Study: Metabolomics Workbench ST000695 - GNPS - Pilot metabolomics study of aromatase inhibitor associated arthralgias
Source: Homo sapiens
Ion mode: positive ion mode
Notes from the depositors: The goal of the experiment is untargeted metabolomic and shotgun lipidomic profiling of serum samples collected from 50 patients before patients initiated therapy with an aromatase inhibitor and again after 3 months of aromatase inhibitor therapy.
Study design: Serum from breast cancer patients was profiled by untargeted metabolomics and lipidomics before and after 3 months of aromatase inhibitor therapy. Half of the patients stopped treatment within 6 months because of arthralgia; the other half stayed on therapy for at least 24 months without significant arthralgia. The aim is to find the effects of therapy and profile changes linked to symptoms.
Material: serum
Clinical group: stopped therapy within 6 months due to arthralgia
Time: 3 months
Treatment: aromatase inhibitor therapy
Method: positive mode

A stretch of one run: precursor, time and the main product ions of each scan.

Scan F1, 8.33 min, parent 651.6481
Product m/z  Int.
-------------------------
651.6498     1.000
59.0634      0.085
195.0360     0.075
310.3041     0.035
457.2516     0.027
59.0712      0.016
253.0783     0.016
116.9683     0.013
593.5952     0.012
550.4145     0.012
163.1535     0.006

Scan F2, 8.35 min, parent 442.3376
Product m/z  Int.
-------------------------
442.3340     1.000
425.3090     0.850
233.1708     0.281
59.0512      0.142
175.1320     0.138
117.0896     0.066
425.2537     0.051
384.2328     0.048
175.1381     0.033
425.2726     0.025
381.9993     0.024
251.1717     0.019

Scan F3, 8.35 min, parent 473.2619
Product m/z  Int.
-------------------------
473.2648     1.000
195.0353     0.581
237.0832     0.282
279.0938     0.270
59.0635      0.183
116.9677     0.157
279.1196     0.052
413.0247     0.038
408.9832     0.025
413.3138     0.021
279.1550     0.021

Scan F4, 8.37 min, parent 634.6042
Product m/z  Int.
-------------------------
616.6045     1.000
262.2527     0.346
634.6115     0.246
598.5920     0.106
250.2527     0.070
280.2628     0.058
264.2666     0.042
586.5934     0.032

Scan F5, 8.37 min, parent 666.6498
Product m/z  Int.
-------------------------
666.6461     1.000
648.6237     0.244
631.5627     0.195
311.2928     0.085
369.3415     0.048
59.0644      0.045
608.5989     0.035
590.5927     0.028
630.6185     0.024
282.2757     0.021
264.2701     0.021
649.2960     0.020
300.2842     0.019
649.5475     0.019
337.2856     0.016
649.3398     0.015
621.2957     0.012
262.2467     0.012
337.2643     0.011
280.2632     0.010
664.4843     0.009
631.3992     0.009

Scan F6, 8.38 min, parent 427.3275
Product m/z  Int.
-------------------------
427.3273     1.000
418.3236     0.232
232.9898     0.104
162.9461     0.102
264.2661     0.083
240.0318     0.064
195.0361     0.033
118.9238     0.028
410.2722     0.024
222.0187     0.023
86.0976      0.022
104.1059     0.012
101.0619     0.008

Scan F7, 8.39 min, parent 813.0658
Product m/z  Int.
-------------------------
794.6865     1.000
632.6328     0.479
264.2687     0.292
614.6238     0.128
650.6445     0.062
795.6915     0.057
184.0734     0.041
282.2795     0.028
616.6371     0.024
633.6387     0.021

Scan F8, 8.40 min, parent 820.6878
Product m/z  Int.
-------------------------
820.6942     1.000
762.5935     0.529
184.0723     0.191
802.6732     0.094
815.7058     0.091
803.6987     0.066
816.6998     0.062
185.0785     0.048
186.0797     0.045
801.6875     0.031
264.2696     0.030
761.6006     0.023
632.6450     0.022
551.5001     0.021
642.6262     0.021
633.6395     0.021
124.9985     0.019
817.6945     0.018
766.6110     0.018
761.5629     0.017
764.6125     0.016
808.5927     0.016

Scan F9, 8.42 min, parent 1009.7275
Product m/z  Int.
-------------------------
815.6978     1.000
1009.7269    0.198
184.0727     0.121

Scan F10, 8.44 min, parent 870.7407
Product m/z  Int.
-------------------------
870.7478     1.000
812.6118     0.180
794.6866     0.123
632.6357     0.057
812.6921     0.036
184.0733     0.028
59.0630      0.027
264.2677     0.018
614.6207     0.014
852.7264     0.009
650.6411     0.008
838.6648     0.007
616.6379     0.005
815.6906     0.005
837.6943     0.005

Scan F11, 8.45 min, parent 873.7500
Product m/z  Int.
-------------------------
815.6990     1.000
184.0730     0.149
873.7494     0.146

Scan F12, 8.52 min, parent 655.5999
Product m/z  Int.
-------------------------
637.6311     1.000
550.4964     0.309
356.2852     0.161
620.5834     0.136
605.5392     0.134
265.2488     0.122
59.0625      0.087
384.3251     0.080
382.2957     0.073
638.6303     0.069
381.2980     0.060
301.3029     0.059
282.2782     0.057
619.6161     0.051
266.1748     0.044
354.3784     0.038
300.2871     0.035
638.5662     0.034
638.2933     0.034
283.2761     0.034
264.2699     0.033
355.2852     0.031

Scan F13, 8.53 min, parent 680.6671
Product m/z  Int.
-------------------------
680.6667     1.000
59.0627      0.148
663.4515     0.124
604.6026     0.042
607.3963     0.038
495.2697     0.028
551.3285     0.028
383.3167     0.027
463.3829     0.025
519.4417     0.025
575.5020     0.023
381.3000     0.017
409.3292     0.017
622.6169     0.015
662.6465     0.015
435.3496     0.013
264.2652     0.012
547.4743     0.010
407.3165     0.010
491.4149     0.005

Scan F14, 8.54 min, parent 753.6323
Product m/z  Int.
-------------------------
392.2968     1.000
671.6119     0.872
59.0598      0.691
612.5662     0.666
429.3702     0.418
630.5953     0.338
630.6183     0.169

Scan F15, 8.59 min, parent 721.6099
Product m/z  Int.
-------------------------
721.6077     1.000
59.0628      0.221
604.6019     0.126
580.5352     0.078
622.6071     0.027
264.2687     0.023
236.2368     0.015
622.6323     0.013
586.5867     0.011
254.2472     0.009
704.4617     0.009
661.5023     0.009
184.0722     0.007
719.2751     0.007
586.6072     0.006
282.2839     0.006

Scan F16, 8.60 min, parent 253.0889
Product m/z  Int.
-------------------------
195.0370     1.000
116.9685     0.687
59.0636      0.411
253.0907     0.080
134.9784     0.057
152.9912     0.024
114.9528     0.023
88.9378      0.020

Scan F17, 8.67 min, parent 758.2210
Product m/z  Int.
-------------------------
758.2206     1.000
184.0730     0.239
281.0510     0.139
503.1042     0.133
429.0898     0.090
341.0161     0.069
415.0362     0.063
355.0710     0.057
221.0836     0.031
299.0625     0.022
326.9655     0.015
359.0265     0.014
147.0669     0.014
266.9994     0.012
207.0340     0.012
295.1060     0.009
741.2079     0.007
149.0413     0.006
755.7877     0.006
475.0051     0.006
124.9996     0.005
225.0384     0.005

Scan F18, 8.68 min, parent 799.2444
Product m/z  Int.
-------------------------
411.0466     1.000
799.2477     0.910
217.0172     0.530
605.0732     0.305
184.0734     0.144
587.0588     0.099
59.0624      0.073
393.0420     0.028

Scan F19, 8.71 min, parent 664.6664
Product m/z  Int.
-------------------------
664.6672     1.000
646.6348     0.561
647.5383     0.238
279.2880     0.175
647.6646     0.143
584.4691     0.116
265.2710     0.104
552.3265     0.088
59.0633      0.072
629.5424     0.065
278.2836     0.058
645.6343     0.054
628.6304     0.054
647.6952     0.041
629.5311     0.040
496.2672     0.036
264.2766     0.035
377.2502     0.031
280.2867     0.027
646.5571     0.014
644.6135     0.014
69.0739      0.013

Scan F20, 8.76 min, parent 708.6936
Product m/z  Int.
-------------------------
708.6979     1.000
663.4469     0.212
667.3224     0.167
667.2420     0.162
59.0628      0.113
495.2664     0.078
667.3540     0.064
667.3408     0.058
551.3321     0.057
655.4067     0.054
645.6291     0.052
650.6492     0.048
601.5092     0.043
691.4485     0.039
690.6438     0.028
651.2001     0.027
523.4720     0.019
369.3573     0.018
607.4027     0.017
670.1484     0.016
663.4828     0.016
663.6510     0.016

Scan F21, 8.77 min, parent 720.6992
Product m/z  Int.
-------------------------
720.6978     1.000
579.5347     0.403
59.0626      0.096
184.0735     0.056
718.2268     0.016
685.4277     0.015
423.3463     0.015
253.2503     0.012
679.3575     0.011
660.6140     0.011
369.3492     0.011
296.2983     0.010
195.0398     0.008

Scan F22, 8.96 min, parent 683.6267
Product m/z  Int.
-------------------------
578.5251     1.000
410.3337     0.983
384.3206     0.525
409.3271     0.504
383.3167     0.421
672.6271     0.386
386.3515     0.317
524.4784     0.214
665.6363     0.197
385.3422     0.176
665.6855     0.140
522.4421     0.135
550.4962     0.133
412.3577     0.107
666.4747     0.107
368.3455     0.089
367.3346     0.087
577.5323     0.085
638.6393     0.084
666.5782     0.082
496.4390     0.071
665.6561     0.070

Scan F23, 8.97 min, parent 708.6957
Product m/z  Int.
-------------------------
708.6959     1.000
59.0635      0.242
575.5022     0.089
411.3466     0.075
632.6341     0.075
435.3472     0.072
409.3310     0.029
264.2691     0.021
491.4095     0.021
547.4731     0.018
519.4438     0.017
650.6409     0.017
706.4246     0.015
463.3780     0.015
603.5370     0.012
437.3609     0.011
614.6199     0.007

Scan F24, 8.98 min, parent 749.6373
Product m/z  Int.
-------------------------
749.6314     1.000
632.6339     0.873
650.6447     0.270
264.2685     0.215
59.0631      0.096
614.6212     0.081
433.3594     0.037
282.2790     0.033
432.3520     0.020

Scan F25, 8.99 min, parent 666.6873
Product m/z  Int.
-------------------------
666.6876     1.000
648.6522     0.130
59.0623      0.122
649.3290     0.047
631.5601     0.046
630.6270     0.046
621.3045     0.030
649.5581     0.026
473.2782     0.022
608.6312     0.020
621.2893     0.015
607.5656     0.015
369.3306     0.012
286.3088     0.010
278.2828     0.007
275.2961     0.007
622.3099     0.005

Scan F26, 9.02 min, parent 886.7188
Product m/z  Int.
-------------------------
237.0828     1.000
589.4787     0.812
195.0355     0.406
599.5006     0.385
724.7186     0.241
869.7240     0.174
828.6866     0.164
851.7177     0.150
851.6860     0.148
706.6969     0.068
573.4774     0.063
599.5334     0.059
615.4946     0.057
591.5103     0.056
613.4788     0.049
184.0760     0.045
826.6724     0.043
587.4727     0.042
672.6201     0.039
869.6669     0.037
587.4494     0.036
828.7106     0.036

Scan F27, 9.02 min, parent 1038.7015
Product m/z  Int.
-------------------------
389.0637     1.000
371.0543     0.645
195.0360     0.458
1021.8583    0.104
1021.8299    0.071
844.6780     0.064
1021.5250    0.056
844.7136     0.042
985.7525     0.029
308.2890     0.027
184.0717     0.027
844.7496     0.027
844.6542     0.026
116.9683     0.024
283.2774     0.020

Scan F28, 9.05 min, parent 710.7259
Product m/z  Int.
-------------------------
59.0632      1.000
647.6520     0.956
551.4899     0.906
550.4938     0.564
692.6388     0.379
665.6570     0.349
436.3516     0.269
437.3544     0.267
278.2855     0.248
412.3448     0.246
634.6391     0.221
411.3451     0.195
694.3552     0.191
279.2862     0.190
409.3259     0.186
413.3544     0.170
675.4434     0.149
435.3434     0.145
438.3731     0.136
549.4824     0.132
693.4522     0.120
493.4101     0.115

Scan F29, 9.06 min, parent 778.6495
Product m/z  Int.
-------------------------
778.6571     1.000
743.6219     0.643
710.3824     0.275
575.5021     0.210
761.6277     0.152
473.3316     0.148
221.0471     0.095
467.4123     0.084
549.4836     0.078
577.5204     0.074
491.3375     0.067
725.6168     0.064
547.4780     0.061
237.0406     0.051
461.2902     0.050
760.7116     0.047
720.5791     0.041
489.3267     0.041
731.5764     0.038
495.4489     0.034
505.3833     0.026
519.4479     0.026

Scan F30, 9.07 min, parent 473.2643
Product m/z  Int.
-------------------------
473.2649     1.000
195.0362     0.837
237.0839     0.781
279.0927     0.313
59.0628      0.311
116.9686     0.189
134.9793     0.086
353.0117     0.020

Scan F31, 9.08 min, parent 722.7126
Product m/z  Int.
-------------------------
722.7125     1.000
59.0632      0.108
646.6509     0.052
704.6968     0.032
705.4911     0.028
505.4241     0.025
278.2851     0.019
425.3621     0.017
664.6656     0.015
561.4858     0.010
687.4593     0.010
479.4099     0.010
113.0957     0.010
451.3798     0.010
547.4688     0.009
659.6506     0.009
581.5395     0.007
720.3669     0.007
720.4130     0.007
607.5900     0.007
477.3913     0.007
533.4811     0.006

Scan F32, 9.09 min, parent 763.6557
Product m/z  Int.
-------------------------
763.6564     1.000
646.6494     0.490
184.0730     0.285
709.3821     0.228
278.2837     0.131
664.6556     0.108
59.0628      0.101
628.6454     0.098
597.4739     0.088
466.4066     0.072
746.6260     0.061
185.0737     0.050
664.6754     0.048
171.1471     0.039
296.2915     0.038
607.2439     0.037
710.3823     0.030
668.0085     0.029
59.0710      0.026
464.3661     0.024

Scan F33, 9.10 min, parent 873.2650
Product m/z  Int.
-------------------------
873.2677     1.000
184.0721     0.208
815.6823     0.091
815.7184     0.083
195.0381     0.081
59.0617      0.050
814.6083     0.037
856.5087     0.031
815.6180     0.024
59.0736      0.015
870.5097     0.013
815.6462     0.012
576.4755     0.010
185.0794     0.010
185.0611     0.006

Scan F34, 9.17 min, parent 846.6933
Product m/z  Int.
-------------------------
846.6949     1.000
788.6110     0.312
195.0358     0.119
184.0736     0.105
787.5992     0.016
829.6611     0.011
786.5243     0.010
652.6727     0.010
623.5049     0.010
383.3696     0.009
787.5540     0.008
116.9689     0.008
646.6552     0.007
525.3991     0.006
787.5294     0.006

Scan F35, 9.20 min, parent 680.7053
Product m/z  Int.
-------------------------
663.4514     1.000
551.3267     0.249
607.3887     0.230
495.2681     0.212
607.4125     0.106
369.3513     0.094
439.2055     0.055
662.6566     0.047
662.6847     0.041
59.0622      0.036
645.5764     0.031
383.1430     0.031
277.2216     0.029
367.3403     0.027
265.2641     0.025

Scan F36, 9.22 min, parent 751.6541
Product m/z  Int.
-------------------------
751.6569     1.000
59.0629      0.154
710.3834     0.126
652.6609     0.007
694.3424     0.006
749.2911     0.005

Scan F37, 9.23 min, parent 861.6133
Product m/z  Int.
-------------------------
861.6081     1.000
195.0359     0.611
588.4692     0.218
844.7106     0.173
564.4687     0.138
563.4695     0.113
576.5048     0.088
590.4838     0.082
411.0397     0.081
562.4520     0.080
587.4672     0.074
575.4905     0.070
574.4943     0.064
616.5005     0.056
550.4902     0.044
116.9696     0.040
604.5291     0.038
397.3761     0.036
604.5477     0.032
803.7084     0.032
844.6792     0.027
561.4390     0.027

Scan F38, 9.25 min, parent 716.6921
Product m/z  Int.
-------------------------
716.6897     1.000
59.0629      0.256
699.5831     0.007
699.6116     0.006
516.4137     0.005
59.0894      0.005

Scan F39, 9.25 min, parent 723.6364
Product m/z  Int.
-------------------------
723.6388     1.000
59.0634      0.108
564.5289     0.052
660.6614     0.042
706.5168     0.037
550.4804     0.035
195.0304     0.023
706.4831     0.022
688.4695     0.022
688.6286     0.022
369.3544     0.021
564.5004     0.020
335.2155     0.015
608.5696     0.014
253.0784     0.013
536.4682     0.012
451.3790     0.012
705.7068     0.007
608.5435     0.007
338.2793     0.005

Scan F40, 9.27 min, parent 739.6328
Product m/z  Int.
-------------------------
521.4476     1.000
522.4532     0.951
441.3839     0.805
440.3812     0.480
442.3891     0.385
680.6275     0.325
519.4388     0.322
520.4516     0.321
439.3754     0.317
681.6208     0.247
520.4315     0.183
493.4182     0.127
578.5019     0.125
466.3916     0.125
549.4766     0.116
494.4178     0.113
59.0635      0.091
468.3989     0.077
722.4812     0.074
722.6273     0.068
492.4048     0.064
491.4076     0.064

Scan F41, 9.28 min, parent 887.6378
Product m/z  Int.
-------------------------
195.0362     1.000
887.6309     0.735
870.7253     0.684
588.4728     0.272
614.4845     0.233
590.4894     0.222
602.5228     0.155
589.4813     0.124
576.5038     0.124
587.4672     0.118
575.5090     0.113
613.4835     0.105
600.5046     0.084
592.4880     0.064
601.5250     0.061
116.9692     0.060
591.5045     0.052
277.2186     0.039
599.5049     0.037
675.6584     0.034
415.1402     0.034
574.4915     0.030

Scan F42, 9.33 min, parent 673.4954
Product m/z  Int.
-------------------------
638.6170     1.000
358.3381     0.138
358.3528     0.071
479.3127     0.066
656.6016     0.046
673.4949     0.043
195.0352     0.038

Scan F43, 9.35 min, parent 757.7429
Product m/z  Int.
-------------------------
757.7429     1.000
100.1132     0.316
697.5882     0.311
337.2420     0.103
338.2489     0.072
184.0741     0.049
356.2599     0.025
696.5980     0.020
83.0873      0.017
740.5283     0.015
355.2567     0.014
397.2928     0.013
355.2392     0.012
715.6053     0.011

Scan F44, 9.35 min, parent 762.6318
Product m/z  Int.
-------------------------
465.3934     1.000
491.4091     0.494
545.4557     0.492
601.5167     0.470
573.4874     0.451
463.3773     0.435
680.6178     0.376
519.4384     0.325
517.4204     0.298
467.4099     0.186
745.6329     0.181
547.4716     0.150
575.5006     0.143
489.3942     0.107
493.4223     0.054
184.0730     0.046
263.2360     0.038
727.6176     0.037
521.4563     0.022
702.6074     0.020

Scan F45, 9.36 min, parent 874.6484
Product m/z  Int.
-------------------------
680.6209     1.000
874.6443     0.958
217.0181     0.399

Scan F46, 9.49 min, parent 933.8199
Product m/z  Int.
-------------------------
933.8141     1.000
717.5974     0.077
59.0636      0.031
239.0893     0.023
237.0813     0.021
624.5043     0.017
219.1744     0.013
238.0863     0.012
916.7020     0.008
873.5748     0.006
623.5123     0.006
195.0365     0.006
898.6573     0.006
930.8028     0.005

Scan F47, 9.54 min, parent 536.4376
Product m/z  Int.
-------------------------
536.4384     1.000
444.3772     0.283
281.0523     0.209
145.1020     0.164
467.3711     0.111
519.1247     0.101
133.1030     0.091
185.1317     0.087
183.1155     0.073
241.1953     0.069
159.1148     0.068
503.1086     0.066
415.0387     0.060
133.0984     0.059
225.1657     0.055
343.2452     0.055
157.1031     0.054
209.1378     0.052
211.1489     0.050
195.0436     0.048
95.0880      0.048
375.3077     0.048

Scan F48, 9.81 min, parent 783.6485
Product m/z  Int.
-------------------------
783.6470     1.000
59.0630      0.097
184.0736     0.090
724.4922     0.019
185.0760     0.013
600.5035     0.011
501.3862     0.010
60.0659      0.010
523.4738     0.007
555.4446     0.007
583.4775     0.006
781.1252     0.006
578.5075     0.005

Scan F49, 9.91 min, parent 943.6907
Product m/z  Int.
-------------------------
195.0365     1.000
943.6857     0.434
923.7092     0.102
622.4942     0.073
116.9703     0.061
793.7085     0.052
623.4969     0.048
621.4963     0.042
925.5569     0.041
598.4825     0.041
926.8433     0.038
624.5051     0.038
926.7342     0.036
797.6462     0.033
798.6641     0.024
624.5344     0.021
908.7874     0.020

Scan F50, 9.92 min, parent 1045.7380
Product m/z  Int.
-------------------------
195.0352     1.000
1045.7346    0.955
818.7115     0.052
116.9684     0.045

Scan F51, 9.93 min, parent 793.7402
Product m/z  Int.
-------------------------
576.5050     1.000
520.4432     0.916
496.4433     0.846
495.4401     0.562
519.4399     0.547
575.5021     0.411
548.4746     0.382
522.4588     0.333
494.4281     0.269
521.4550     0.165
493.4245     0.163
547.4707     0.161
550.4897     0.129
578.5202     0.096
604.5362     0.077
776.6813     0.063
549.4860     0.054
263.2370     0.038
791.1558     0.034
577.5161     0.031
603.5310     0.023
264.2404     0.021

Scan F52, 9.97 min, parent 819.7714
Product m/z  Int.
-------------------------
522.4579     1.000
602.5215     0.779
521.4553     0.714
520.4437     0.664
574.4902     0.622
548.4741     0.589
546.4594     0.584
519.4398     0.437
576.5057     0.426
802.6970     0.328
601.5185     0.299
545.4557     0.298
547.4709     0.295
573.4875     0.266
575.5029     0.172
524.4752     0.141
550.4898     0.081
523.4698     0.080
784.6855     0.069
817.0809     0.061
263.2371     0.048
549.4873     0.044

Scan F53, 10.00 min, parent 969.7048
Product m/z  Int.
-------------------------
195.0360     1.000
624.5046     0.227
909.6943     0.097
887.6954     0.086
623.4930     0.082
116.9694     0.061
849.7061     0.059
952.6951     0.048
952.7770     0.048
599.4915     0.044
952.6453     0.043
934.7729     0.039
648.5041     0.034
143.1164     0.031
823.6869     0.030
547.4623     0.030
887.7244     0.029
952.6085     0.029
696.5122     0.027
927.7314     0.024
811.6700     0.023
545.4584     0.023

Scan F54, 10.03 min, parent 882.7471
Product m/z  Int.
-------------------------
882.7436     1.000
865.7040     0.239
197.0810     0.110
587.5024     0.089
585.4859     0.088
597.4847     0.062
561.4862     0.045
198.0850     0.043
864.8132     0.038
599.4997     0.033
847.6945     0.024
601.5163     0.023
623.5030     0.023
573.4849     0.021
589.5119     0.017
611.5031     0.015
547.4695     0.014
583.4714     0.014
549.4882     0.012
571.4658     0.011
199.0847     0.010
595.4742     0.010

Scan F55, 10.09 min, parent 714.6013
Product m/z  Int.
-------------------------
369.3515     1.000
714.6022     0.470
367.3334     0.105
385.3498     0.100
135.1158     0.042
215.1766     0.035
161.1334     0.033
233.2311     0.032
257.2238     0.029
259.2481     0.028
147.1164     0.027

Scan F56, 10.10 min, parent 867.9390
Product m/z  Int.
-------------------------
495.4360     1.000
523.4698     0.641
551.5029     0.578
564.8026     0.281
578.5158     0.233
799.6664     0.210
563.7850     0.176
580.5297     0.172
594.5051     0.145
579.5284     0.129
612.8813     0.118
595.4863     0.102
313.2725     0.095
593.5024     0.087
850.7499     0.087
575.5059     0.071
552.5208     0.070
850.7314     0.069
239.2369     0.069
608.5604     0.059
467.4142     0.058
570.5599     0.057

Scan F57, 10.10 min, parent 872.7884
Product m/z  Int.
-------------------------
575.4954     1.000
855.7330     0.991
599.4947     0.779
577.5081     0.742
576.5047     0.722
574.4895     0.691
598.4893     0.537
573.4824     0.354
601.5084     0.335
600.5043     0.255
837.7201     0.150
597.4845     0.145
572.4730     0.141
261.2195     0.065
603.5236     0.064
869.9568     0.054
262.2236     0.053
602.5194     0.049
263.2331     0.042
550.4880     0.042
571.4697     0.036
551.4908     0.034

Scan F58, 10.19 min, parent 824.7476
Product m/z  Int.
-------------------------
824.7500     1.000
550.4811     0.123
549.4795     0.119
551.4876     0.114
578.5136     0.100
524.4693     0.093
523.4647     0.089
525.4745     0.085
526.4811     0.082
577.5111     0.073
579.5159     0.073
552.4963     0.051
527.4844     0.044
547.4683     0.040
553.5009     0.039
575.5003     0.038
521.4526     0.037
548.4744     0.033
522.4584     0.027
603.5316     0.022
576.5093     0.020
607.5435     0.019

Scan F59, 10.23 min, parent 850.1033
Product m/z  Int.
-------------------------
576.4998     1.000
551.4932     0.916
575.4931     0.910
550.4861     0.766
577.5084     0.710
552.4966     0.702
578.5120     0.611
549.4779     0.482
574.4900     0.395
604.5242     0.355
603.5212     0.322
832.7337     0.277
548.4731     0.215
602.5210     0.131
573.4837     0.076
547.4705     0.056
814.7250     0.052
553.5074     0.051
847.0305     0.040
554.5120     0.039
579.5211     0.038
580.5283     0.028

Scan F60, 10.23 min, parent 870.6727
Product m/z  Int.
-------------------------
549.4872     1.000
597.4855     0.949
853.7230     0.644
575.5001     0.620
551.5012     0.600
573.4854     0.437
599.5031     0.362
523.4691     0.350
571.4698     0.222
603.5333     0.180
313.2732     0.168
577.5181     0.130
625.5181     0.129
601.5168     0.080
287.2390     0.077
870.6782     0.071
269.2254     0.049
311.2592     0.049
835.7158     0.045
285.2244     0.044
261.2222     0.035
203.1796     0.035
